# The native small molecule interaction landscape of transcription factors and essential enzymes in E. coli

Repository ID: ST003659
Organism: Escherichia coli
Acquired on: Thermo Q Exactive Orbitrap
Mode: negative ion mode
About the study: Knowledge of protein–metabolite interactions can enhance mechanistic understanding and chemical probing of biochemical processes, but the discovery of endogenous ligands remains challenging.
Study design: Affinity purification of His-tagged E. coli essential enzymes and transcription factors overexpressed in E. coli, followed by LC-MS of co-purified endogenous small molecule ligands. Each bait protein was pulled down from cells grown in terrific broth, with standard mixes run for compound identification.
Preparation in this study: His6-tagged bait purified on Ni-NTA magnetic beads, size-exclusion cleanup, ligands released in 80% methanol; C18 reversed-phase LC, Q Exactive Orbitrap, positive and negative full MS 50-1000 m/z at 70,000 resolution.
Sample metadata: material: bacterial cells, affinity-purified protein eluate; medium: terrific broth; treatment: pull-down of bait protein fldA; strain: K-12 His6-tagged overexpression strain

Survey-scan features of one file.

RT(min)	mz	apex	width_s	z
8.23	373.045	1.2e5	6	-
8.25	385.259	1.9e5	44	1
8.25	207.138	1.3e5	54	-
8.27	389.218	1.4e5	61	-
8.29	341.109	2.3e5	5	-
8.31	364.270	3.1e5	13	-
8.31	331.294	2.5e5	50	-
8.31	557.369	1.4e5	5	-
8.33	193.071	4.0e6	5	1
8.33	267.091	3.2e6	5	-
8.33	165.040	2.2e6	7	-
8.33	251.059	8.7e5	5	-
8.33	149.008	5.7e5	7	-
8.33	268.090	4.3e5	5	-
8.33	194.071	3.6e5	5	-
8.33	269.087	3.2e5	5	-
8.33	166.039	2.4e5	6	-
8.33	177.040	2.4e5	5	-
8.33	513.343	1.3e5	5	-
8.33	167.037	1.2e5	5	-
8.37	329.288	1.1e7	56	-
8.37	1205.732	2.7e5	5	1
8.37	1249.757	2.0e5	4	-
8.39	205.159	5.0e6	6	1
8.39	897.549	1.9e6	6	1
8.39	941.575	1.8e6	6	1
8.39	985.601	1.6e6	6	1
8.39	1029.627	1.3e6	6	1
8.39	809.497	1.3e6	6	1
8.39	1073.654	9.6e5	6	1
8.39	765.470	7.7e5	6	1
8.39	1117.679	6.6e5	5	1
8.39	1161.706	4.0e5	6	1
8.39	721.444	3.0e5	5	-
8.39	343.303	1.2e5	34	-
8.41	853.523	1.7e6	6	1
8.41	297.047	6.9e5	5	-
8.43	330.291	2.4e6	55	-
8.43	357.283	3.2e5	26	-
8.43	301.165	1.4e5	30	-
8.45	327.309	1.3e7	25	1
8.45	955.590	3.4e5	6	1
8.45	911.565	3.3e5	6	-
8.45	867.539	3.1e5	6	-
8.45	999.617	2.9e5	6	-
8.45	1043.643	2.5e5	5	-
8.45	823.513	1.8e5	5	-
8.47	331.284	4.3e5	47	1
8.47	401.327	1.7e5	33	-
8.53	387.275	2.0e6	32	1
8.53	345.283	3.2e5	32	-
8.53	343.267	3.0e5	29	-
8.53	615.374	1.7e5	5	-
8.53	327.236	1.4e5	41	-
8.55	406.288	9.0e6	40	-
8.55	331.267	4.6e6	47	1
8.55	407.283	1.8e6	43	1
8.55	407.265	1.6e6	36	1
8.55	219.175	1.2e6	8	1
8.55	465.252	9.4e5	52	1
8.55	150.988	8.1e5	65	-
8.55	403.270	7.3e5	30	1
8.55	154.946	5.7e5	42	-
8.55	329.251	5.5e5	44	1
8.55	169.031	3.9e5	49	-
8.55	327.272	3.5e5	48	-
8.55	228.965	3.0e5	41	-
8.55	419.265	2.6e5	39	1
8.55	716.523	1.5e5	34	-
8.55	409.244	1.3e5	43	-
8.55	155.001	1.3e5	46	-
8.55	357.319	1.2e5	33	-
8.57	391.234	4.0e5	44	1
8.57	231.087	3.4e5	130	-
8.57	226.986	3.1e5	66	-
8.57	152.967	2.3e5	57	-
8.57	449.221	2.2e5	48	-
8.57	108.995	1.5e5	34	-
8.57	135.893	1.2e5	15	-
8.59	447.242	1.9e5	38	-
8.59	169.998	1.5e5	49	-
8.60	175.060	1.8e5	110	-
8.64	390.257	1.2e5	35	-
8.66	405.286	3.4e7	50	-
8.66	168.998	1.2e6	56	-
8.66	339.326	2.9e5	5	-
8.66	465.270	2.5e5	45	-
8.66	467.231	1.9e5	41	-
8.66	467.285	1.6e5	57	-
8.66	409.261	1.4e5	13	-
8.66	463.238	1.4e5	36	-
8.68	715.591	1.3e5	48	-
8.70	507.478	2.7e5	10	-
8.72	523.239	1.5e5	57	-
8.74	432.296	3.2e5	37	1
8.74	367.197	2.6e5	10	-
8.74	321.192	2.4e5	19	-
8.74	295.122	2.4e5	6	-
8.74	437.240	1.5e5	31	-
8.78	425.125	7.4e5	3	-
8.80	167.019	7.8e5	74	-
8.80	419.301	3.0e5	50	-
8.80	717.569	1.9e5	62	1
8.80	433.244	1.7e5	64	-
8.82	693.471	7.3e5	5	-
8.82	481.283	2.2e5	51	-
8.84	479.304	2.8e6	64	1
8.84	719.486	2.2e6	5	1
8.84	403.306	1.7e6	56	1
8.84	477.325	6.2e5	58	1
8.84	407.293	5.7e5	42	-
8.84	449.294	3.6e5	63	-
8.84	433.316	2.7e5	50	-
8.84	385.296	2.3e5	53	-
8.84	462.295	1.6e5	60	-
8.84	641.572	1.6e5	45	-
8.84	377.255	1.3e5	22	-
8.84	333.273	1.2e5	37	-
8.86	697.291	3.0e6	5	1
8.86	681.296	1.7e6	5	1
8.86	447.133	9.5e5	5	-
8.86	203.092	1.4e5	138	-
8.88	216.095	1.1e5	30	-
8.93	171.084	1.1e5	45	-
8.97	483.263	6.8e5	53	1
8.97	375.257	5.2e5	43	-
8.97	443.242	2.6e5	66	-
8.99	733.502	1.5e6	5	1
8.99	461.294	5.0e5	60	-
8.99	503.226	1.4e5	43	-
8.99	130.050	1.4e5	27	-
9.07	721.502	4.6e5	5	-
9.09	747.518	7.3e5	5	1
9.09	199.133	1.1e5	21	-
9.11	250.144	3.0e5	5	-
9.13	379.268	1.6e5	72	-
9.13	172.060	1.2e5	9	-
9.17	541.250	1.8e5	80	-
9.17	281.248	1.4e5	7	-
9.17	445.241	1.2e5	72	-
9.18	391.288	4.1e5	79	1
9.20	378.276	1.4e6	60	1
9.20	453.270	8.8e5	64	1
9.20	511.257	7.8e5	54	1
9.20	501.229	2.8e5	59	-
9.20	244.119	1.2e5	70	-
9.22	435.260	6.2e5	47	1
9.22	793.568	3.7e5	52	1
9.22	265.264	1.9e5	66	-
9.22	451.549	1.5e5	37	-
9.22	231.123	1.3e5	58	-
9.22	479.286	1.3e5	34	-
9.22	327.108	1.2e5	25	-
9.22	165.054	1.2e5	19	-
9.22	301.165	1.2e5	54	-
9.24	376.260	1.3e5	44	-
9.26	265.030	1.6e5	16	-
9.28	140.985	9.2e5	68	-
9.28	152.985	1.4e5	90	-
9.30	451.031	1.2e5	10	-
9.32	214.024	1.2e5	23	-
9.38	265.034	2.0e5	52	-
9.40	302.985	1.8e5	38	-
9.40	619.298	1.3e5	19	-
9.40	355.140	1.2e5	15	-
9.40	135.893	1.2e5	19	-
9.40	165.018	1.2e5	19	-
9.40	389.181	1.1e5	34	-
9.42	149.002	1.2e5	38	-
9.45	248.079	1.4e5	27	-
9.45	821.457	1.3e5	8	-
9.45	153.018	1.2e5	54	-
9.45	136.942	1.1e5	13	-
9.63	451.548	1.9e5	14	-
9.63	439.246	1.3e5	63	-
9.63	216.095	1.3e5	30	-
9.63	477.343	1.2e5	21	-
9.63	389.181	1.2e5	20	-
9.63	491.322	1.2e5	19	-
9.63	551.343	1.2e5	16	-
9.65	451.540	1.4e5	19	-
9.65	717.569	1.2e5	9	-
9.67	170.045	1.2e5	59	-
9.72	451.032	1.5e5	10	-
9.72	534.303	1.4e5	41	-
9.84	449.295	2.5e5	9	-
9.84	279.163	1.2e5	29	-
9.84	659.294	1.2e5	24	-
